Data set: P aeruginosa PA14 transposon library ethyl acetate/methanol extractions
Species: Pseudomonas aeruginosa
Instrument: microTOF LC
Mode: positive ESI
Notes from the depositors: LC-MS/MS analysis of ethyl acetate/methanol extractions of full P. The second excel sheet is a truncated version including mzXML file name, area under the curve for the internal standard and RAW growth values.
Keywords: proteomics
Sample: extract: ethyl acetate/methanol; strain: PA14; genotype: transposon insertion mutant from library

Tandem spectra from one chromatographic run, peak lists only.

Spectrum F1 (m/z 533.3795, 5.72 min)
81.071=10%
83.088=15%
84.090=4%
95.086=4%
97.103=13%
101.063=6%
107.085=6%
111.114=11%
113.105=5%
115.076=6%
125.102=5%
129.100=6%
135.119=27%
136.127=7%
143.114=7%
153.129=90%
154.134=10%
157.123=9%
163.149=58%
164.159=9%
171.142=52%
172.150=4%
181.161=100%
182.163=17%
199.171=34%
200.173=12%
392.093=4%
460.362=4%

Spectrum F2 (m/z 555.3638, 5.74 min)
96.089=5%
153.132=6%
169.046=10%
187.057=23%
211.132=44%
212.139=6%
213.136=4%
237.112=5%
239.167=6%
273.141=4%
274.153=4%
284.164=5%
284.262=4%
305.123=5%
340.192=4%
341.168=4%
357.189=85%
358.196=7%
385.225=29%
407.371=4%
409.295=100%
410.301=25%
463.292=4%
465.254=4%
469.072=5%
488.035=5%
521.352=4%
537.336=4%

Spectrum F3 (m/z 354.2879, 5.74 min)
142.106=22%
151.096=23%
159.063=18%
172.075=100%
173.076=29%
199.100=19%
204.050=17%
228.140=17%
310.109=13%
352.262=27%

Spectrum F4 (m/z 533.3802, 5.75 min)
69.075=3%
81.076=4%
83.086=15%
85.067=5%
95.088=8%
97.068=19%
99.118=4%
107.086=4%
111.097=4%
112.121=6%
115.117=4%
123.122=4%
135.120=45%
139.150=6%
153.130=93%
154.131=14%
163.149=75%
164.154=6%
171.138=49%
172.148=5%
181.159=100%
182.165=8%
189.145=4%
199.170=70%
200.172=13%
217.177=5%
495.285=4%
531.383=4%

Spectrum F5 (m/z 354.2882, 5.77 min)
95.092=15%
97.066=21%
136.122=15%
154.904=13%
157.061=17%
159.062=44%
172.073=100%
173.083=28%
184.060=19%
185.082=26%
186.094=11%
212.196=16%
227.120=17%
228.140=11%
253.066=15%
352.264=33%

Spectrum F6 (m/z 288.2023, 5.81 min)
99.080=6%
131.076=4%
144.043=4%
146.063=19%
147.068=15%
158.061=5%
159.065=4%
161.048=4%
162.053=8%
174.059=5%
175.066=47%
176.064=11%
177.021=4%
186.056=85%
187.069=4%
188.076=32%
189.080=4%
190.080=3%
198.094=3%
200.082=5%
201.077=11%
202.083=3%
203.089=5%
203.977=4%
214.095=4%
230.118=3%
244.142=5%
286.184=100%

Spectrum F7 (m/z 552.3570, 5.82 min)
71.049=6%
97.066=5%
101.056=6%
125.097=5%
135.117=5%
153.127=13%
164.153=6%
169.048=9%
171.139=5%
172.070=5%
181.166=29%
187.058=6%
199.172=8%
211.133=41%
227.092=7%
239.166=14%
241.134=7%
244.123=5%
249.137=5%
286.191=5%
289.139=5%
292.158=5%
357.190=77%
385.219=19%
391.172=5%
409.292=100%
453.739=7%
515.084=5%

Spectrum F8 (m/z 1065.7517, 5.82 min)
85.031=5%
111.044=6%
129.059=6%
135.117=4%
147.065=8%
153.060=4%
153.129=38%
154.133=6%
163.149=26%
171.139=92%
172.142=15%
181.159=65%
182.162=13%
189.150=31%
199.169=100%
200.173=17%
201.076=5%
217.181=41%
218.182=5%
239.093=9%
257.104=10%
275.112=12%
293.126=27%
294.129=4%
369.297=25%
370.302=5%
387.312=40%
388.321=9%

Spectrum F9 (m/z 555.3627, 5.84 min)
84.082=3%
116.984=4%
169.047=12%
187.058=16%
211.132=54%
229.065=5%
239.163=18%
240.086=3%
258.151=4%
263.153=4%
269.184=3%
283.273=4%
286.185=9%
288.694=5%
313.272=4%
315.136=4%
340.333=4%
357.189=50%
358.194=12%
359.178=5%
385.219=27%
386.239=5%
391.273=3%
409.293=100%
410.294=25%
411.305=3%
427.240=5%
474.139=4%

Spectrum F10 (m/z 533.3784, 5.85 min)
73.066=5%
81.070=16%
85.031=5%
93.077=5%
95.086=16%
97.068=14%
107.087=6%
109.101=4%
111.084=8%
122.106=5%
135.117=27%
143.111=4%
153.128=79%
154.131=10%
163.148=100%
164.153=21%
171.138=50%
172.136=7%
181.158=59%
182.159=8%
199.170=52%
200.181=8%
201.183=4%
217.203=4%
229.161=6%
252.053=4%
307.254=5%
363.169=6%

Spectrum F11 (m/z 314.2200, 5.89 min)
143.065=9%
146.061=6%
147.064=11%
148.079=7%
163.068=6%
165.036=8%
175.063=22%
186.063=10%
188.073=18%
190.075=5%
202.088=5%
214.085=7%
226.122=6%
260.059=6%
272.193=6%
296.336=9%
297.346=8%
302.180=6%
312.364=100%

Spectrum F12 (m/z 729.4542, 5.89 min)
135.120=22%
161.129=35%
169.048=21%
211.130=24%
274.174=29%
315.103=92%
316.109=46%
330.005=21%
333.104=21%
414.049=18%
427.134=21%
437.323=100%
438.321=34%
453.086=18%
503.275=18%
531.284=16%
532.280=16%
555.362=35%
580.178=27%
581.253=39%
583.371=69%

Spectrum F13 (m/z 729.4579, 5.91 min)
127.043=17%
159.000=11%
172.078=11%
239.166=29%
245.039=8%
288.185=9%
315.109=91%
316.106=21%
333.140=14%
342.322=13%
363.162=8%
364.159=10%
385.223=11%
395.279=13%
398.199=11%
412.106=10%
431.082=10%
437.329=100%
437.991=10%
438.323=22%
439.324=17%
452.815=9%
475.082=10%
531.278=42%
532.287=14%
583.376=53%
584.382=13%
685.425=9%

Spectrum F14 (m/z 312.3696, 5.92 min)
148.048=6%
158.069=6%
159.068=9%
174.057=5%
175.068=28%
176.072=13%
183.031=8%
184.077=7%
185.082=8%
188.068=14%
244.172=10%
270.188=7%
297.335=9%
312.366=100%

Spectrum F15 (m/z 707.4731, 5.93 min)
81.076=6%
95.088=8%
97.066=6%
111.120=5%
121.108=5%
147.077=5%
153.054=7%
153.124=11%
157.045=6%
161.145=6%
163.060=6%
163.149=74%
181.162=100%
182.161=18%
189.154=5%
191.184=6%
194.121=5%
199.171=86%
200.172=10%
201.073=8%
209.192=9%
217.181=6%
239.095=11%
275.117=16%
293.124=11%
397.347=5%
480.655=5%
563.246=6%

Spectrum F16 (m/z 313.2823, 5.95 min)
71.091=38%
146.062=41%
148.071=26%
173.074=25%
175.061=100%
181.055=34%
182.060=25%
188.058=34%
189.066=29%
190.084=26%
198.085=39%
200.072=38%
212.076=41%
215.084=49%
226.084=55%
296.204=32%
296.347=38%
298.325=25%
311.221=28%

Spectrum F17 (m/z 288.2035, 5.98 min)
120.065=3%
130.071=5%
136.048=8%
146.065=16%
147.068=10%
158.051=4%
162.053=6%
172.078=5%
174.048=11%
175.063=56%
176.061=13%
186.057=100%
187.063=7%
188.072=19%
189.084=4%
190.084=7%
196.080=3%
196.768=5%
200.075=4%
201.083=4%
202.086=10%
202.931=4%
203.090=5%
204.250=3%
214.086=4%
221.033=3%
284.164=3%
286.185=68%

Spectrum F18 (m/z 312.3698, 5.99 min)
146.051=24%
175.061=100%
186.064=36%
188.071=32%
258.141=15%
273.141=16%
296.340=15%
300.189=12%

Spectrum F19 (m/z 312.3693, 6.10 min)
100.040=100%
118.069=76%
147.072=81%
175.055=76%
188.068=78%
198.049=68%
199.073=68%
202.088=73%
296.326=46%

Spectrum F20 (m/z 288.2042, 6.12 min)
130.068=4%
133.061=8%
146.062=16%
147.067=16%
148.118=5%
156.080=5%
160.079=7%
161.056=9%
168.079=8%
170.060=5%
173.032=5%
174.061=11%
175.060=69%
175.185=6%
176.070=11%
185.082=5%
186.057=100%
187.059=19%
188.075=23%
189.084=10%
198.084=7%
200.075=7%
201.101=8%
202.083=5%
230.108=8%
263.163=7%
268.170=6%
286.178=94%

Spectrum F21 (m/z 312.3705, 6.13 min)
147.064=7%
159.072=9%
170.077=5%
174.057=6%
175.059=23%
185.195=6%
186.054=18%
188.072=6%
200.072=5%
202.097=4%
204.086=5%
213.061=5%
221.109=8%
226.093=4%
229.209=4%
271.216=5%
296.332=6%
312.366=100%

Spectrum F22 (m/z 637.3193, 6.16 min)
147.118=10%
148.117=9%
239.054=5%
286.186=6%
287.017=5%
289.018=5%
289.214=9%
295.115=14%
297.104=6%
302.212=5%
325.263=6%
332.197=6%
337.026=52%
338.031=6%
339.815=5%
356.043=8%
393.085=38%
394.093=22%
410.309=7%
414.075=11%
469.125=9%
525.178=51%
526.174=14%
527.182=7%
581.243=100%
582.247=30%
607.293=7%
637.315=14%

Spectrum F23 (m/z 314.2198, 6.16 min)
146.061=15%
160.070=7%
168.096=5%
174.056=8%
175.063=16%
176.069=14%
186.054=11%
188.063=6%
189.075=5%
230.098=7%
288.217=9%
296.324=10%
312.362=100%

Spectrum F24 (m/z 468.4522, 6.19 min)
102.097=7%
149.019=9%
172.119=8%
242.154=9%
311.292=9%
312.178=8%
312.279=6%
328.327=5%
329.334=7%
357.198=8%
368.352=100%
369.352=12%
370.352=8%
394.358=10%
412.378=6%

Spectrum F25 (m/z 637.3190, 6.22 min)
83.051=3%
105.075=3%
147.113=15%
148.120=9%
151.018=3%
175.017=7%
181.026=5%
189.159=4%
239.052=12%
240.047=3%
283.112=3%
337.023=100%
338.028=16%
347.734=5%
369.189=4%
393.086=55%
394.094=15%
469.116=19%
525.183=41%
526.177=14%
581.246=99%
582.246=31%
583.254=9%
606.165=4%
637.311=18%

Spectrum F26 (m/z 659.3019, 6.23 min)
286.177=72%
289.009=72%
289.204=91%
290.039=72%
340.792=97%
391.172=69%
431.229=75%
449.215=75%
581.247=50%
628.414=63%
639.317=100%

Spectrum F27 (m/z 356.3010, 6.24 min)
160.071=6%
172.078=33%
242.046=7%
298.073=7%
356.297=100%

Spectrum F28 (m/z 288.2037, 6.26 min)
131.069=6%
147.073=20%
148.056=7%
160.079=9%
171.068=7%
172.083=6%
174.049=9%
175.064=40%
175.160=7%
176.071=11%
177.072=6%
185.057=7%
186.058=45%
187.056=6%
188.073=11%
189.074=6%
192.076=5%
198.100=8%
200.071=11%
203.095=5%
214.086=9%
216.105=7%
245.174=8%
258.193=5%
269.226=6%
273.207=9%
286.051=5%
286.182=100%

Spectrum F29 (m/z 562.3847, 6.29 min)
81.076=24%
83.051=14%
83.091=27%
85.031=22%
97.066=18%
101.063=19%
107.090=16%
109.097=22%
111.084=16%
125.096=19%
149.136=19%
154.127=17%
163.146=66%
171.143=22%
181.161=100%
182.160=21%
199.091=23%
199.172=52%
200.171=24%
270.183=11%
283.165=16%
357.271=15%
400.097=18%
479.246=14%
519.301=13%
547.698=26%
559.404=13%
560.421=28%

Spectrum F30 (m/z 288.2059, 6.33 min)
130.056=5%
133.053=6%
146.064=5%
147.068=13%
156.080=5%
159.072=5%
171.067=5%
174.062=12%
175.064=69%
176.069=19%
183.058=5%
184.095=4%
186.055=31%
187.099=4%
188.074=27%
189.075=15%
200.078=7%
202.090=8%
216.104=5%
245.179=5%
272.202=11%
273.204=4%
286.184=64%
288.205=100%

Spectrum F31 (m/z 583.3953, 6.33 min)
130.092=9%
164.095=14%
169.047=8%
187.064=18%
211.129=8%
221.156=8%
239.163=38%
240.164=6%
245.029=8%
249.169=8%
267.184=13%
270.193=5%
275.145=8%
296.193=8%
310.176=8%
311.302=8%
347.115=6%
357.198=9%
368.360=6%
385.226=43%
386.215=10%
437.326=100%
438.325=13%
439.326=6%
479.343=6%
525.390=10%
580.392=5%
581.397=5%

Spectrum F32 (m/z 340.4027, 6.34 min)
104.064=87%
111.084=61%
184.077=52%
186.054=54%
187.056=72%
202.087=100%
221.232=70%

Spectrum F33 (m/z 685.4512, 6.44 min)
168.005=54%
204.186=90%
216.123=95%
221.174=62%
258.150=62%
286.182=46%
302.223=74%
308.147=67%
327.236=100%
340.296=85%
356.006=59%
359.309=54%
420.206=62%
429.296=59%
550.490=56%
554.340=49%
665.452=49%
682.212=74%
683.645=49%

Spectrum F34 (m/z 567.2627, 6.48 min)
81.076=9%
95.089=9%
112.120=8%
135.120=7%
149.135=6%
153.131=7%
167.138=11%
203.112=7%
247.238=25%
249.237=7%
251.082=6%
265.256=17%
266.252=9%
273.098=6%
279.242=8%
284.227=6%
285.293=6%
290.114=7%
294.060=100%
295.067=27%
296.062=7%
311.296=18%
312.301=9%
368.357=43%
369.361=11%
394.365=8%
395.367=6%
530.489=7%

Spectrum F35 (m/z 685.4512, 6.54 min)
156.135=72%
282.050=91%
311.266=81%
327.226=81%
382.296=59%
384.105=66%
393.923=75%
399.306=78%
496.263=41%
497.258=66%
644.977=100%

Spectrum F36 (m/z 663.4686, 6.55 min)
147.118=13%
239.079=7%
304.188=9%
327.078=5%
383.138=31%
384.143=8%
387.235=7%
389.269=7%
439.201=40%
495.267=100%
496.265=4%
497.269=12%
551.328=44%
552.326=18%
580.361=6%
607.392=7%
608.393=9%
661.355=9%
661.486=69%

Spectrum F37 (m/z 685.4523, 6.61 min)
133.090=75%
212.169=48%
299.196=82%
305.925=50%
355.298=90%
375.214=80%
381.300=68%
440.195=52%
445.184=65%
457.330=82%
468.424=52%
496.264=65%
497.269=100%
538.208=52%
553.326=48%
582.253=65%
609.401=68%
681.765=32%

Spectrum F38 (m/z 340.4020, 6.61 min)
160.079=78%
181.081=100%
183.171=81%
200.099=72%
256.260=69%
279.221=78%

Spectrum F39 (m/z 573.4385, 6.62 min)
109.091=8%
123.115=10%
135.091=6%
167.139=5%
288.207=9%
314.231=6%
345.147=6%
373.302=8%
477.364=6%
495.243=5%
573.432=100%

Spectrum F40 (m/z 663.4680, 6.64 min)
251.048=11%
288.207=5%
294.277=3%
308.025=3%
308.137=4%
327.071=16%
383.142=35%
384.155=11%
397.424=4%
401.143=4%
428.308=3%
439.204=41%
440.207=22%
462.771=6%
495.267=100%
496.272=26%
497.263=7%
501.275=3%
551.332=51%
552.339=10%
607.389=22%
608.406=13%
647.442=5%

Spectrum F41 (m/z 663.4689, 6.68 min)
251.052=4%
276.936=5%
286.176=8%
307.111=5%
327.078=7%
328.080=6%
364.171=3%
382.858=3%
383.142=48%
384.136=16%
385.197=5%
439.206=94%
440.215=13%
495.266=100%
496.269=27%
497.276=5%
551.330=65%
552.336=23%
553.342=4%
553.471=3%
587.355=4%
607.396=35%
608.394=14%
633.825=3%
661.486=3%

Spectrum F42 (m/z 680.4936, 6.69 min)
130.136=12%
164.030=16%
216.977=7%
327.082=9%
363.175=7%
383.136=43%
393.090=9%
407.178=7%
419.228=9%
439.198=74%
459.240=7%
483.315=8%
495.267=100%
496.265=31%
497.267=6%
551.331=73%
552.362=5%
552.842=9%
553.337=14%
607.394=44%
608.397=53%
609.403=21%
663.448=26%
664.445=5%
678.540=9%

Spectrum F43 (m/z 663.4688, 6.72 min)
116.049=5%
166.094=4%
250.185=4%
251.052=4%
327.077=17%
330.110=4%
351.990=3%
383.142=36%
385.144=3%
401.130=4%
439.204=47%
440.209=18%
441.219=11%
447.541=5%
476.292=4%
495.268=100%
496.272=35%
497.273=10%
551.327=76%
552.330=30%
553.339=3%
568.174=3%
605.474=6%
607.396=39%
608.404=13%
609.396=6%
625.397=5%

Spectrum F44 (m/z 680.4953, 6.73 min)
263.039=13%
297.159=8%
329.323=8%
335.318=16%
361.331=10%
383.150=13%
384.150=13%
396.382=10%
399.205=13%
439.207=72%
440.202=13%
495.268=99%
495.676=6%
496.268=38%
497.273=8%
502.517=12%
551.323=87%
552.040=6%
552.333=13%
607.391=100%
608.392=23%
609.393=25%
663.435=19%
664.444=20%
676.450=8%

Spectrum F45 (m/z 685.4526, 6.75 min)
89.063=88%
179.108=58%
182.111=60%
188.107=79%
189.110=65%
227.130=56%
262.904=56%
284.185=50%
327.083=90%
344.236=63%
346.214=50%
433.455=50%
439.198=85%
441.205=69%
465.297=73%
495.270=100%
496.258=98%
497.262=58%
547.469=52%
551.345=56%
553.346=98%
558.462=48%
608.408=48%
609.406=81%
642.443=75%
642.941=60%
664.468=48%
672.296=58%

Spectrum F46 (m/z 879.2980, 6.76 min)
116.055=13%
172.117=24%
217.108=8%
286.039=5%
471.106=100%
472.109=24%
473.103=45%
474.104=8%
475.097=5%

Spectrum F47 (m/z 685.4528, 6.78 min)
130.988=63%
308.114=44%
309.133=46%
311.300=65%
328.086=81%
384.150=37%
439.193=65%
440.249=37%
441.212=46%
482.810=65%
496.267=40%
497.258=100%
551.328=39%
552.322=44%
553.334=84%
609.385=75%
646.679=54%
649.941=63%
661.808=100%
664.500=42%
666.490=37%

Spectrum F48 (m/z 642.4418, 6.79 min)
73.072=48%
85.108=39%
89.057=34%
166.090=55%
221.147=39%
230.117=59%
286.176=100%
367.145=48%
376.202=52%
419.222=43%
456.321=50%
502.331=46%
573.376=37%
639.664=34%

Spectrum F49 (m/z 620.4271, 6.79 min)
135.142=49%
144.078=100%
147.080=64%
166.086=71%
169.205=76%
240.955=51%
253.299=49%
347.163=47%
409.148=42%
415.243=49%
450.336=62%
537.396=29%
577.326=84%
578.316=29%
617.468=73%
617.906=60%
618.434=47%

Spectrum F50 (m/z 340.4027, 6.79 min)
97.104=77%
191.184=57%
241.143=100%

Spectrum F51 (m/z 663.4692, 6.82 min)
307.115=4%
327.087=8%
383.142=25%
384.148=6%
439.202=62%
440.210=14%
441.213=7%
450.160=3%
495.266=100%
496.271=21%
551.327=59%
552.339=27%
553.332=5%
607.389=35%
608.394=8%
609.403=5%
616.185=4%
